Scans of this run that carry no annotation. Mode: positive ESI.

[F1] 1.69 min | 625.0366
245.9335 1,
269.9334 1,
289.9445 1,
311.9441 1,
331.9512 2,
333.9492 1,
351.9576 1,
393.9684 4,
413.9749 3,
415.9692 2,
455.9849 3,
457.9739 1,
475.9920 3,
477.9897 7,
478.9951 1,
540.0061 16,
541.0086 3,
558.0159 5,
559.0152 1,
621.8894 1,
622.0291 100,
623.0323 32

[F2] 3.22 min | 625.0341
245.9375 1,
269.9345 1,
289.9448 1,
331.9545 3,
351.9592 2,
373.9601 1,
391.9727 1,
393.9709 4,
413.9778 3,
415.9696 3,
455.9847 4,
457.9850 1,
475.9893 5,
477.9928 7,
478.9858 1,
540.0074 17,
541.0086 4,
558.0187 6,
559.0192 2,
560.0153 1,
622.0286 100,
623.0332 31

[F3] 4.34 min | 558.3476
125.0973 4,
197.1288 4,
215.1290 100,
216.1322 15,
259.1525 12,
260.1579 4,
303.1716 12,
347.2033 9,
391.2229 9,
524.3159 4

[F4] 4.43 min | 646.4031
97.0897 7,
118.9944 6,
197.0742 7,
215.1271 100,
216.1296 9,
241.1362 6,
259.1599 7,
268.0594 5,
270.8582 5,
303.1819 17,
482.9101 5,
643.9999 16

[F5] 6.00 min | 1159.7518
120.0589 7,
120.0793 40,
129.1011 20,
130.0503 15,
136.0750 47,
137.0777 8,
141.0967 8,
147.0750 21,
169.0936 10,
186.0740 11,
212.1025 12,
215.1395 12,
223.1047 9,
229.1189 18,
230.1127 19,
234.1131 16,
248.1253 36,
269.1275 8,
270.1411 13,
284.1534 8,
288.1564 10,
329.1745 7,
330.1878 10,
375.1942 10,
376.1915 15,
379.1636 7,
398.2033 20,
399.2143 10,
400.2020 9,
416.2126 100,
417.2139 24,
440.2215 11,
544.2740 8,
648.3075 8,
684.3428 10,
945.4453 7

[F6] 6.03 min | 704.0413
184.0719 100,
185.0775 11,
185.1653 5,
622.0383 4,
644.0082 32,
645.0107 11

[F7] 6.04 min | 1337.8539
91.0541 8,
120.0816 39,
126.0529 9,
130.0438 11,
136.0774 16,
147.0729 21,
169.0925 7,
187.1077 8,
201.1200 7,
215.1399 7,
225.1203 7,
229.1188 7,
230.1126 13,
234.1264 15,
243.1333 9,
248.1219 36,
249.1156 8,
270.1382 9,
283.1417 8,
288.1534 8,
311.1359 13,
365.1520 8,
376.1895 7,
398.1649 13,
398.1982 21,
399.2025 8,
400.2185 7,
416.2123 100,
417.2127 18,
418.2170 10,
440.2146 7,
493.2535 9,
544.2729 11,
628.3250 10,
702.3432 20,
1313.5934 7

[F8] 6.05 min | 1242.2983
120.0795 35,
130.0473 21,
136.0748 47,
141.0603 7,
141.0992 10,
147.0752 18,
148.0761 8,
158.0862 7,
169.0967 10,
187.1073 9,
202.1203 9,
219.1444 8,
230.1117 11,
234.1173 16,
248.1231 75,
249.1256 9,
251.1009 13,
270.1429 14,
288.1310 11,
288.1606 21,
311.1424 11,
346.1776 7,
376.1812 12,
381.1681 11,
398.1986 20,
400.2039 9,
401.2047 7,
416.2136 100,
417.2150 21,
440.2028 11,
455.2274 11,
529.2506 7,
556.2697 7,
702.3545 12,
703.3290 7,
815.4313 9

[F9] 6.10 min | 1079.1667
120.0808 82,
121.0814 9,
129.1011 24,
136.0743 100,
137.0740 13,
147.0773 16,
169.0986 18,
186.1236 8,
191.1034 10,
199.0738 9,
213.0824 10,
216.0952 12,
223.1025 14,
230.1104 11,
234.1252 9,
248.1194 13,
251.0994 9,
254.1522 8,
262.1199 21,
270.1461 21,
271.1395 10,
283.1428 8,
288.1558 30,
289.1587 12,
340.1820 9,
365.1821 13,
376.1945 8,
398.1951 15,
399.1931 8,
416.2132 43,
438.2027 9,
440.2111 9,
556.2752 14,
557.2733 10,
711.3788 8,
728.4213 8

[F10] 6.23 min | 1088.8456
120.0783 75,
121.0852 10,
129.1010 13,
130.0517 13,
136.0746 67,
147.0771 24,
165.1006 8,
169.0954 31,
201.1250 9,
212.1031 12,
223.1072 15,
227.1042 10,
230.1126 14,
231.0963 9,
234.1232 10,
248.1241 53,
249.1257 9,
251.1019 8,
269.1216 10,
270.1446 16,
288.1577 25,
293.1534 8,
376.1847 10,
379.1485 8,
382.2119 13,
398.2063 24,
399.1940 9,
400.2015 9,
416.2115 100,
417.2178 17,
440.2168 9,
511.2470 10,
556.2853 12,
684.3410 10,
702.3425 7,
815.4257 7

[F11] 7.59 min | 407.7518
124.9975 15,
131.0030 5,
145.0010 5,
149.1369 6,
157.0189 7,
163.0161 17,
167.0352 7,
170.9971 6,
174.9886 10,
176.9864 6,
181.0170 10,
182.9943 12,
184.0719 100,
185.0108 18,
185.0771 8,
185.9892 8,
189.0023 9,
198.0182 8,
198.9692 9,
199.0247 7,
201.0037 6,
240.2334 5,
241.0523 6,
262.2507 17,
263.2618 7,
264.2644 8,
272.9968 6,
313.2034 6,
334.1582 6,
335.1761 8

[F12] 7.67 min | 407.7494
86.0964 6,
87.0970 4,
124.9991 22,
154.9744 3,
154.9981 4,
156.9906 3,
162.9956 4,
163.0167 5,
163.9979 3,
166.0604 4,
168.9955 3,
170.9949 4,
172.9911 5,
174.9903 5,
181.0235 4,
184.0715 100,
184.9857 3,
185.0130 5,
185.0661 7,
186.9871 5,
189.0078 7,
199.0219 5,
200.0288 3,
201.0183 3,
202.0063 4,
223.0562 3,
231.0003 3,
258.0062 3,
262.2495 11,
263.2547 5,
264.2713 17,
331.2000 4,
333.1404 7,
334.1669 4,
335.1689 3

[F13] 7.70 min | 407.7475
86.0945 11,
95.0808 5,
98.9848 7,
124.9980 8,
133.1033 6,
140.9836 12,
142.9972 8,
151.0152 6,
154.9851 6,
157.0102 8,
163.0141 39,
164.9995 6,
166.9951 6,
170.9950 8,
173.0142 7,
174.9876 10,
177.0141 7,
181.0225 11,
181.0538 7,
184.0731 100,
185.0707 9,
189.0071 13,
199.0248 13,
201.0072 7,
203.0103 5,
211.0242 6,
211.0805 8,
225.0408 8,
234.9545 7,
239.0532 7,
262.2505 32,
264.2641 15,
265.2633 6,
319.1969 6,
333.1532 7,
334.1679 13

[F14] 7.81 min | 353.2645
82.0590 5,
86.0975 5,
95.0851 3,
98.9876 5,
124.9986 20,
184.0735 100,
185.0773 7,
211.9224 3,
264.2679 64,
265.2724 10,
266.2723 6

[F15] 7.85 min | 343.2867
86.0978 9,
124.9993 19,
135.1159 6,
184.0394 8,
184.0739 100,
185.0060 5,
264.2714 61,
265.2686 13

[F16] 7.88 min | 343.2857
86.0940 8,
96.0772 3,
124.9977 16,
184.0719 100,
185.0729 3,
264.2153 2,
264.2701 49,
265.2678 6,
266.2721 2

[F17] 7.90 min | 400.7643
86.0969 5,
98.9826 3,
102.0925 4,
104.1037 2,
121.0997 3,
124.9986 12,
143.0010 2,
162.9448 4,
163.0111 2,
172.0036 2,
181.0253 2,
184.0721 100,
185.0767 6,
208.0302 5,
212.0326 3,
214.0326 3,
214.9396 3,
216.9837 2,
222.0416 3,
236.0351 3,
240.0336 2,
248.0602 3,
254.0647 2,
255.0031 4,
256.0012 5,
258.0019 6,
262.2516 3,
264.2692 6,
273.9980 4,
274.0319 2,
316.9421 2,
319.1920 3,
320.1869 2,
331.2108 3,
337.2018 15,
339.2201 5

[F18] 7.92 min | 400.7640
86.0958 4,
98.9834 4,
109.1014 2,
115.9632 5,
118.9671 2,
125.0005 14,
130.9983 2,
140.9832 3,
163.0169 4,
166.9939 3,
167.0323 3,
181.0286 2,
182.0151 2,
184.0723 100,
185.0744 8,
194.0257 3,
200.9852 2,
207.0468 3,
208.0198 2,
222.0396 4,
231.9496 3,
234.0334 3,
236.0489 3,
237.0611 3,
256.0002 3,
258.0115 4,
260.0038 3,
262.2496 3,
264.2672 12,
265.2698 2,
272.9671 3,
272.9949 7,
273.9967 4,
319.1894 3,
337.2091 13,
339.2255 3

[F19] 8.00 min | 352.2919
86.0952 3,
98.9829 2,
121.1059 1,
124.9994 18,
184.0726 100,
185.0761 6,
236.2414 2,
256.2568 2,
264.2673 60,
265.2712 10

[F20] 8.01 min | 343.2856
86.0952 7,
87.0958 1,
96.0804 2,
98.9825 3,
121.1018 3,
124.9988 31,
184.0721 100,
185.0740 6,
186.0777 1,
236.2373 2,
257.2755 1,
264.2685 48,
265.2725 10

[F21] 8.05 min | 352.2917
82.0650 1,
86.0952 3,
98.9836 1,
124.9995 14,
184.0723 100,
185.0756 6,
236.2368 2,
256.2612 2,
264.2675 53,
265.2702 11

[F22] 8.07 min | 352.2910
82.0637 1,
86.0950 3,
98.9832 1,
104.1068 1,
124.9985 17,
184.0723 100,
185.0763 4,
236.2371 2,
237.2387 1,
256.2625 2,
264.2678 52,
265.2706 13,
266.2735 1

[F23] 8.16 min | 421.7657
86.0942 16,
116.9820 8,
124.9976 19,
130.9987 9,
134.9973 9,
163.0126 23,
165.0192 8,
166.9942 6,
167.0382 7,
169.0058 13,
171.0020 8,
174.9894 7,
178.9789 7,
179.0412 6,
181.0467 8,
182.9942 7,
184.0237 7,
184.0730 100,
185.0098 9,
185.0714 8,
186.0756 6,
189.0043 21,
197.0037 7,
199.0038 8,
199.0260 6,
201.0190 9,
209.0152 6,
211.0278 8,
213.0196 6,
253.0673 9,
256.9581 6,
258.0019 11,
333.1444 6,
334.1696 11,
335.1643 8,
352.1880 7

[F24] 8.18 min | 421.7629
86.0970 7,
125.0004 16,
140.9879 5,
142.9809 5,
156.9942 10,
163.0152 24,
170.9984 6,
174.9872 20,
176.9786 6,
179.0323 7,
181.0222 16,
184.0723 100,
185.0133 5,
187.0084 9,
191.0030 6,
193.0520 7,
195.0281 6,
195.0659 6,
199.0335 6,
201.0029 8,
203.0017 6,
203.0214 6,
205.0209 5,
211.0644 6,
212.0330 5,
215.0197 5,
222.0382 8,
222.9660 5,
225.0410 9,
229.0395 5,
239.0600 6,
258.0046 13,
272.9928 6,
333.1490 6,
335.1604 5,
343.2033 5

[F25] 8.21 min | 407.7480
86.0912 11,
98.9839 11,
125.0009 14,
140.9857 7,
143.0050 7,
145.0027 5,
151.0070 7,
153.0183 6,
153.9840 7,
156.9829 6,
163.0146 32,
174.9870 9,
178.9835 7,
179.0365 10,
183.0290 6,
184.0718 100,
185.0784 13,
186.9983 12,
189.0051 32,
190.0061 9,
190.9992 16,
192.9949 10,
196.9850 6,
199.0312 9,
200.9974 6,
203.0164 10,
205.0107 10,
215.0275 10,
237.1163 6,
239.0629 5,
256.9549 6,
262.2577 20,
264.2669 8,
273.0165 5,
334.1658 5,
354.1956 5

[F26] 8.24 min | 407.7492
124.9990 16,
140.9845 5,
152.9939 7,
156.9988 8,
163.0136 16,
169.0151 4,
170.9867 13,
171.0335 6,
174.9887 16,
176.9821 8,
181.0214 9,
183.0336 6,
184.0729 100,
185.0131 9,
185.0822 4,
189.0025 10,
190.9927 6,
191.0334 5,
197.9300 4,
205.0144 6,
209.0899 4,
211.0227 6,
213.0274 6,
214.0264 5,
246.0579 4,
253.0653 4,
258.0093 6,
259.0992 5,
262.2555 13,
264.2668 13,
274.9929 4,
334.1649 8,
335.1677 4,
336.1833 4,
354.1954 4,
355.1957 5

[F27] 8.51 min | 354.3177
86.0937 2,
96.0794 2,
98.9829 3,
124.9988 15,
184.0727 100,
185.0731 6,
236.2370 5,
237.2418 2,
256.2617 2,
264.2701 33,
265.2658 7,
284.2784 1

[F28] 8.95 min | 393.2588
86.0994 6,
108.0774 6,
125.0011 8,
149.0298 10,
159.0155 6,
178.1612 6,
184.0733 100,
216.9420 5,
236.2364 13,
236.9811 7,
247.2262 6,
260.2335 5,
261.2407 5,
262.2506 18,
263.2699 5,
264.2715 9,
273.9988 7

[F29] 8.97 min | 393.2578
98.9810 7,
119.0884 5,
121.0230 5,
124.9978 17,
149.0236 39,
184.0721 100,
185.0737 6,
192.1698 7,
208.0617 6,
222.0417 5,
236.2340 6,
262.0666 5,
262.2493 14,
264.2696 16,
275.9890 6

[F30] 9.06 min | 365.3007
82.0637 3,
86.0960 7,
91.0533 3,
95.0855 3,
98.9835 4,
124.9994 19,
131.0834 2,
152.0712 2,
184.0715 100,
185.0481 2,
185.0739 8,
186.0738 2,
262.2527 41,
263.2522 8,
264.2776 4,
284.2932 3

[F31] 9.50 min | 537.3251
113.1305 3,
147.1121 6,
177.0123 4,
253.0425 88,
254.0426 8,
255.0412 3,
271.0515 4,
281.2910 3,
282.2781 42,
283.2789 10,
284.2901 3,
299.3132 5,
309.1041 100,
310.1013 16,
310.3002 3,
311.3143 3,
327.1148 6,
363.1738 8,
365.1662 80,
366.1725 16,
383.1569 3,
413.3306 3,
421.2327 9,
422.2375 3,
439.2540 3,
477.2905 3,
478.3033 3,
499.2705 16

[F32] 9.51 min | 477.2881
113.0613 4,
147.1174 14,
189.1262 6,
251.0469 5,
253.0407 100,
253.2106 5,
254.0421 6,
259.1273 4,
309.1028 36,
365.1655 15

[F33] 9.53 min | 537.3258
147.1203 5,
165.0528 5,
253.0410 80,
254.0439 16,
264.2725 9,
271.0539 6,
281.3016 7,
282.2158 8,
282.2798 70,
283.2811 30,
299.3027 15,
307.1099 8,
309.1036 100,
310.1100 12,
311.2900 12,
327.1151 6,
365.0746 7,
365.1686 66,
366.1738 14,
421.2381 16,
499.2717 8

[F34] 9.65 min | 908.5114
184.0715 9,
206.0572 5,
264.9922 3,
267.9996 4,
283.0208 19,
283.9984 4,
289.9865 5,
303.9848 4,
305.9796 100,
306.9804 18,
307.9798 6,
441.2445 4,
905.4771 5,
906.4747 6,
908.5170 9

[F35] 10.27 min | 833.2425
115.9639 7,
146.9787 25,
149.0406 8,
167.0540 14,
184.0729 64,
207.0290 5,
221.0844 13,
222.0871 6,
225.0423 17,
228.0211 5,
239.0941 65,
281.0481 17,
285.0087 14,
287.0002 7,
299.0610 51,
341.0179 13,
355.0676 100,
356.0720 40,
357.0612 7,
359.0263 23,
360.0204 18,
373.0779 8,
400.9825 6,
415.0395 19,
416.0448 6,
417.0308 6,
418.9940 9,
429.0871 11,
430.0835 7,
489.0487 5,
491.0426 6,
503.1035 6,
647.4980 6,
649.5020 7,
650.5237 7,
771.5032 6

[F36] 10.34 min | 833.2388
146.9806 5,
149.0446 14,
167.0521 23,
168.0553 5,
169.0550 7,
184.0704 36,
207.0292 5,
221.0827 16,
225.0434 16,
239.0925 52,
240.0971 20,
241.0935 17,
281.0500 11,
285.0110 32,
287.0052 8,
295.1024 6,
299.0595 52,
300.0586 17,
301.0640 14,
303.0157 7,
341.0182 7,
344.9796 5,
355.0708 100,
356.0682 21,
357.0689 26,
359.0269 28,
360.0256 9,
361.0247 9,
373.0781 5,
415.0383 19,
416.0420 7,
418.9945 9,
429.0825 11,
503.1127 7,
649.4968 6,
773.5002 5

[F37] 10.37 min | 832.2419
146.9800 8,
147.0686 5,
149.0413 11,
167.0546 22,
184.0707 11,
221.0825 20,
225.0432 19,
239.0934 56,
240.0950 15,
241.0926 5,
281.0509 15,
285.0114 18,
299.0619 59,
300.0598 13,
301.0609 7,
344.9755 7,
345.9781 4,
355.0682 100,
356.0690 32,
357.0664 10,
359.0270 27,
360.0266 9,
361.0291 4,
373.0778 8,
374.0762 4,
400.9855 6,
415.0326 20,
416.0321 9,
417.0348 4,
418.9939 6,
429.0856 11,
430.0857 4,
431.0846 5,
489.0563 5,
647.4986 4,
771.4967 4

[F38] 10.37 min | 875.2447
147.0444 6,
147.0622 4,
149.0377 4,
167.0556 18,
184.0777 4,
221.0795 6,
225.0420 14,
226.0461 6,
239.0952 48,
240.0910 11,
256.8199 3,
281.0538 17,
282.0490 5,
285.0125 12,
286.0038 4,
299.0615 60,
300.0628 19,
301.0552 10,
341.0220 5,
344.9796 7,
345.9725 4,
355.0687 100,
356.0715 34,
357.0696 17,
359.0304 24,
360.0312 9,
361.0321 5,
373.0791 5,
400.9857 5,
415.0265 8,
417.0337 9,
418.9925 7,
429.0891 14,
430.0981 4,
431.0876 5,
503.1031 5

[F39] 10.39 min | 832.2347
146.9806 13,
147.0651 5,
149.0446 16,
167.0550 29,
184.0707 12,
221.0840 12,
225.0421 22,
226.0417 7,
239.0941 80,
240.0938 12,
281.0538 11,
285.0091 22,
287.0067 6,
295.1008 5,
299.0193 6,
299.0604 66,
300.0612 20,
301.0612 5,
341.0251 6,
344.9767 11,
355.0676 100,
356.0690 28,
357.0657 19,
359.0278 35,
360.0259 11,
361.0313 7,
373.0778 6,
415.0347 19,
417.0379 6,
418.9937 8,
429.0876 7,
430.0944 5,
431.0839 6,
503.1015 7,
504.1052 5,
649.5078 5

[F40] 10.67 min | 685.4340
123.0509 2,
685.4380 100

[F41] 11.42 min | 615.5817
559.5161 2,
615.5826 100

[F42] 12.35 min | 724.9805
121.9692 2,
210.9646 1,
248.9033 2,
250.9405 2,
262.9285 2,
266.9149 2,
282.8980 2,
560.9933 3,
561.9935 3,
582.0150 15,
583.0166 2,
602.0428 6,
617.9449 1,
619.9265 2,
637.9528 4,
645.9126 2,
661.9647 2,
662.9492 2,
663.9428 3,
665.9528 2,
681.9596 17,
682.9454 4,
683.9597 25,
684.9568 4,
685.9481 8,
701.8296 2,
701.8862 8,
701.9628 100,
702.9153 3,
702.9680 13,
703.9618 51,
704.9738 4,
711.9561 20,
712.9779 3,
713.9525 10,
724.9750 7

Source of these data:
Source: Homo sapiens
Acquired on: maXis
Run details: material: plasma
Title: S aureus infection biomarkers
